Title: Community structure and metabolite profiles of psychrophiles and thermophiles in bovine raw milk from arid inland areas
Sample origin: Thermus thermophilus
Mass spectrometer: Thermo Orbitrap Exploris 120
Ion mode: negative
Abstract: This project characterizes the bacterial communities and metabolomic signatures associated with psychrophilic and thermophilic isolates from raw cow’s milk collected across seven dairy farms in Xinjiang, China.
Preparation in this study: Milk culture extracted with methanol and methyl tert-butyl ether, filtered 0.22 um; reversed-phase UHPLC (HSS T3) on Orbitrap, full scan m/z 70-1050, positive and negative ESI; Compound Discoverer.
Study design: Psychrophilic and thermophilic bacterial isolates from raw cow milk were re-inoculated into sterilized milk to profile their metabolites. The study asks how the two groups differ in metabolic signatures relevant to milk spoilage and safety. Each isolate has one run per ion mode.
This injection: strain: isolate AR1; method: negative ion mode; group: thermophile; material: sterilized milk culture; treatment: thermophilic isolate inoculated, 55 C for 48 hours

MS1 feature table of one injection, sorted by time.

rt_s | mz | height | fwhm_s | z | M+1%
338 | 433.2366 | 4.3e4 | 10 | - | -
338 | 763.1509 | 3.6e4 | 6 | - | -
338 | 115.0040 | 2.2e4 | 4 | - | -
338 | 441.1923 | 2.2e4 | 12 | - | -
338 | 587.2861 | 1.9e4 | 7 | - | -
338 | 654.1631 | 1.9e4 | 4 | - | -
338 | 510.1729 | 1.6e4 | 3 | - | -
338 | 856.6627 | 1.4e4 | 3 | - | -
339 | 533.1382 | 4.7e4 | 32 | - | -
339 | 334.0512 | 2.4e4 | 7 | - | -
339 | 481.3318 | 2.1e4 | 4 | - | -
339 | 691.5384 | 2.1e4 | 4 | - | -
339 | 826.1496 | 2.1e4 | 4 | - | -
339 | 642.2704 | 2.0e4 | 2 | - | -
339 | 730.5779 | 2.0e4 | 3 | - | -
339 | 395.2658 | 1.8e4 | 4 | - | -
339 | 493.2597 | 1.7e4 | 2 | - | -
339 | 351.1849 | 3.3e4 | 1 | - | -
339 | 337.1979 | 3.3e4 | 2 | - | -
339 | 515.2178 | 2.5e4 | 1 | - | -
339 | 377.2893 | 2.0e4 | 3 | - | -
339 | 159.0301 | 1.8e4 | 2 | - | -
339 | 109.0046 | 7.1e4 | 33 | - | -
339 | 599.0440 | 5.6e4 | 41 | - | -
339 | 523.1038 | 5.3e4 | 3 | - | -
339 | 363.0516 | 2.9e4 | 3 | - | -
339 | 342.2653 | 2.4e4 | 2 | - | -
339 | 329.1529 | 2.2e4 | 3 | - | -
339 | 555.2855 | 2.0e4 | 2 | - | -
339 | 236.1056 | 1.9e4 | 4 | - | -
339 | 193.0874 | 1.9e4 | 4 | - | -
339 | 630.1747 | 1.8e4 | 3 | - | -
339 | 673.3947 | 1.8e4 | 3 | - | -
339 | 312.2269 | 1.6e4 | 2 | - | -
339 | 697.3929 | 8.5e4 | 4 | 1 | 50
339 | 118.9271 | 6.9e4 | 1 | - | -
339 | 337.1849 | 3.5e4 | 9 | - | -
339 | 588.1269 | 2.4e4 | 5 | - | -
339 | 905.5415 | 2.2e4 | 3 | - | -
339 | 355.2234 | 1.9e4 | 5 | - | -
339 | 483.2757 | 1.8e4 | 1 | - | -
339 | 325.2030 | 1.4e4 | 3 | - | -
340 | 459.2034 | 8.4e4 | 2 | 1 | 37
340 | 315.2546 | 5.0e4 | 4 | - | -
340 | 299.2234 | 3.0e4 | 11 | - | -
340 | 304.0443 | 2.9e4 | 2 | - | -
340 | 658.0143 | 1.7e4 | 4 | - | -
340 | 281.0460 | 6.9e4 | 2 | - | -
340 | 127.8976 | 1.9e4 | 8 | - | -
340 | 255.9684 | 1.9e4 | 5 | - | -
340 | 183.0302 | 1.8e4 | 6 | - | -
340 | 531.1187 | 1.8e4 | 2 | - | -
340 | 161.9359 | 1.4e4 | 3 | - | -
340 | 311.2234 | 8.0e4 | 6 | - | -
340 | 395.2442 | 5.3e4 | 3 | - | -
340 | 397.3692 | 2.6e4 | 11 | - | -
340 | 823.5831 | 2.2e4 | 8 | - | -
340 | 669.4521 | 2.1e4 | 2 | - | -
340 | 183.0050 | 2.0e4 | 5 | - | -
340 | 210.0774 | 2.0e4 | 3 | - | -
340 | 623.0422 | 1.9e4 | 3 | - | -
340 | 375.2566 | 1.7e4 | 3 | - | -
341 | 331.1921 | 9.3e4 | 3 | 1 | 36
341 | 713.2930 | 6.1e4 | 2 | 1 | 44
341 | 493.1193 | 3.9e4 | 1 | - | -
341 | 438.1785 | 3.2e4 | 1 | - | -
341 | 411.1598 | 3.2e4 | 2 | - | -
341 | 431.2219 | 3.0e4 | 3 | - | -
341 | 382.9883 | 2.8e4 | 5 | - | -
341 | 257.8198 | 2.0e4 | 3 | - | -
341 | 619.2756 | 2.0e4 | 4 | - | -
341 | 116.0356 | 1.8e4 | 3 | - | -
341 | 453.1261 | 1.2e5 | 2 | 1 | 27
341 | 583.0278 | 9.0e4 | 3 | 1 | 26
341 | 833.3177 | 8.3e4 | 2 | 1 | 58
341 | 581.0334 | 7.2e4 | 40 | - | -
341 | 815.3066 | 6.2e4 | 2 | 1 | 68
341 | 125.9003 | 5.7e4 | 73 | - | -
341 | 421.1882 | 4.0e4 | 2 | - | -
341 | 592.4681 | 3.1e4 | 3 | - | -
341 | 606.0329 | 2.5e4 | 3 | - | -
341 | 375.2752 | 1.9e4 | 6 | - | -
341 | 313.2390 | 1.4e5 | 4 | 1 | 21
341 | 293.2127 | 8.9e4 | 4 | - | -
341 | 491.0902 | 8.8e4 | 2 | - | -
341 | 223.1243 | 3.7e4 | 4 | - | -
341 | 405.2319 | 2.7e4 | 4 | - | -
341 | 694.9576 | 2.5e4 | 1 | - | -
341 | 785.4344 | 2.3e4 | 2 | - | -
341 | 194.8560 | 2.2e4 | 7 | - | -
341 | 288.0449 | 1.9e4 | 3 | - | -
341 | 155.0101 | 1.9e4 | 4 | - | -
341 | 501.0699 | 1.3e5 | 3 | - | -
341 | 309.2076 | 7.4e4 | 4 | - | -
342 | 309.1719 | 7.0e4 | 4 | - | -
342 | 907.4478 | 4.4e4 | 3 | 1 | 55
342 | 463.3284 | 3.6e4 | 4 | - | -
342 | 868.6452 | 2.5e4 | 8 | - | -
342 | 237.9169 | 2.4e4 | 12 | - | -
342 | 271.1204 | 2.4e4 | 6 | - | -
342 | 196.8534 | 2.4e4 | 4 | - | -
342 | 466.0569 | 2.4e4 | 8 | - | -
342 | 242.1768 | 2.4e4 | 2 | - | -
342 | 917.4763 | 1.0e5 | 3 | 1 | 49
342 | 218.8526 | 2.4e4 | 5 | - | -
342 | 552.1819 | 2.3e4 | 5 | - | -
342 | 212.1043 | 2.2e4 | 24 | - | -
342 | 989.4067 | 2.0e4 | 1 | - | -
342 | 730.5784 | 1.9e4 | 2 | - | -
342 | 685.2768 | 6.1e4 | 4 | 1 | 41
342 | 657.4606 | 4.5e4 | 3 | - | -
342 | 335.2237 | 2.4e4 | 3 | - | -
342 | 515.0606 | 2.3e4 | 7 | - | -
342 | 455.1436 | 2.0e4 | 3 | - | -
342 | 294.2159 | 1.9e4 | 4 | - | -
342 | 158.0824 | 1.8e4 | 5 | - | -
342 | 673.3585 | 1.8e4 | 1 | - | -
343 | 393.1722 | 7.8e4 | 3 | 1 | 27
343 | 383.1432 | 6.0e4 | 3 | - | -
343 | 299.0268 | 5.0e4 | 2 | - | -
343 | 499.1505 | 3.7e4 | 3 | - | -
343 | 280.2368 | 2.3e4 | 4 | - | -
343 | 423.1156 | 2.2e4 | 2 | - | -
343 | 648.0933 | 2.2e4 | 9 | - | -
343 | 196.9845 | 2.1e4 | 2 | - | -
343 | 239.9132 | 1.9e4 | 1 | - | -
343 | 533.2291 | 1.5e4 | 2 | - | -
343 | 805.3013 | 7.8e4 | 3 | 1 | 69
343 | 787.2906 | 5.2e4 | 3 | 1 | 68
343 | 410.1625 | 4.5e4 | 5 | - | -
343 | 384.3569 | 2.9e4 | 9 | - | -
343 | 385.1403 | 2.7e4 | 1 | - | -
343 | 614.3052 | 2.6e4 | 2 | - | -
343 | 285.2076 | 2.3e4 | 3 | - | -
343 | 394.0175 | 2.3e4 | 3 | - | -
343 | 614.1447 | 2.1e4 | 6 | - | -
343 | 177.0407 | 2.0e4 | 3 | - | -
343 | 469.2115 | 1.8e4 | 5 | - | -
343 | 756.5930 | 1.6e4 | 2 | - | -
343 | 465.1037 | 4.9e4 | 3 | - | -
343 | 651.3773 | 3.4e4 | 2 | - | -
343 | 475.1149 | 3.3e4 | 2 | - | -
343 | 301.2389 | 3.1e4 | 6 | - | -
343 | 543.2896 | 3.0e4 | 3 | - | -
343 | 337.2390 | 2.7e4 | 8 | - | -
343 | 138.9709 | 2.3e4 | 1 | - | -
343 | 279.1094 | 2.3e4 | 2 | - | -
343 | 728.6426 | 1.8e4 | 3 | - | -
343 | 543.0807 | 1.5e4 | 1 | - | -
343 | 541.0775 | 3.6e4 | 11 | - | -
343 | 134.0475 | 3.4e4 | 26 | - | -
343 | 959.4864 | 3.1e4 | 1 | - | -
343 | 239.0675 | 2.2e4 | 10 | - | -
343 | 735.4380 | 2.0e4 | 2 | - | -
343 | 545.1033 | 1.9e4 | 3 | - | -
344 | 653.2716 | 6.8e4 | 2 | 1 | 60
344 | 130.9988 | 3.5e4 | 15 | - | -
344 | 527.1140 | 3.3e4 | 14 | - | -
344 | 361.1668 | 3.0e4 | 3 | - | -
344 | 213.0260 | 2.4e4 | 6 | - | -
344 | 142.0512 | 2.3e4 | 4 | - | -
344 | 890.5009 | 2.2e4 | 2 | - | -
344 | 598.3177 | 1.8e4 | 4 | - | -
344 | 856.6629 | 1.6e4 | 2 | - | -
344 | 773.2962 | 1.7e5 | 2 | 1 | 49
344 | 393.1048 | 1.7e5 | 2 | 1 | 26
344 | 755.2859 | 1.2e5 | 2 | 1 | 64
344 | 580.0350 | 1.1e5 | 44 | - | -
344 | 827.1641 | 3.9e4 | 4 | - | -
344 | 507.3547 | 3.6e4 | 4 | - | -
344 | 713.2384 | 3.5e4 | 2 | - | -
344 | 433.0976 | 3.2e4 | 1 | - | -
344 | 856.6078 | 2.7e4 | 9 | - | -
344 | 316.7794 | 2.5e4 | 4 | - | -
344 | 740.5259 | 2.3e4 | 3 | - | -
344 | 178.0513 | 2.2e4 | 1 | - | -
344 | 329.1528 | 2.1e4 | 3 | - | -
344 | 993.2081 | 1.8e4 | 2 | - | -
344 | 341.3064 | 1.3e5 | 15 | - | -
344 | 483.2746 | 5.4e4 | 2 | - | -
344 | 365.2007 | 4.5e4 | 2 | - | -
344 | 833.2630 | 3.7e4 | 2 | - | -
344 | 378.1571 | 3.1e4 | 1 | - | -
344 | 467.1457 | 3.1e4 | 2 | - | -
344 | 351.1381 | 2.9e4 | 1 | - | -
344 | 669.4516 | 2.2e4 | 3 | - | -
344 | 241.1813 | 1.9e4 | 4 | - | -
345 | 859.3324 | 4.4e4 | 2 | - | -
345 | 563.0251 | 2.0e4 | 3 | - | -
345 | 199.1342 | 1.9e4 | 3 | - | -
345 | 497.1523 | 6.7e4 | 2 | - | -
345 | 561.0245 | 5.2e4 | 10 | - | -
345 | 198.9886 | 1.7e4 | 1 | - | -
345 | 799.3662 | 1.1e5 | 2 | 1 | 44
345 | 288.0606 | 8.8e4 | 2 | - | -
345 | 173.8290 | 5.8e4 | 37 | - | -
345 | 200.8592 | 3.2e4 | 21 | - | -
345 | 877.3430 | 3.1e4 | 2 | - | -
345 | 255.1969 | 3.1e4 | 10 | - | -
345 | 381.3380 | 2.3e4 | 4 | - | -
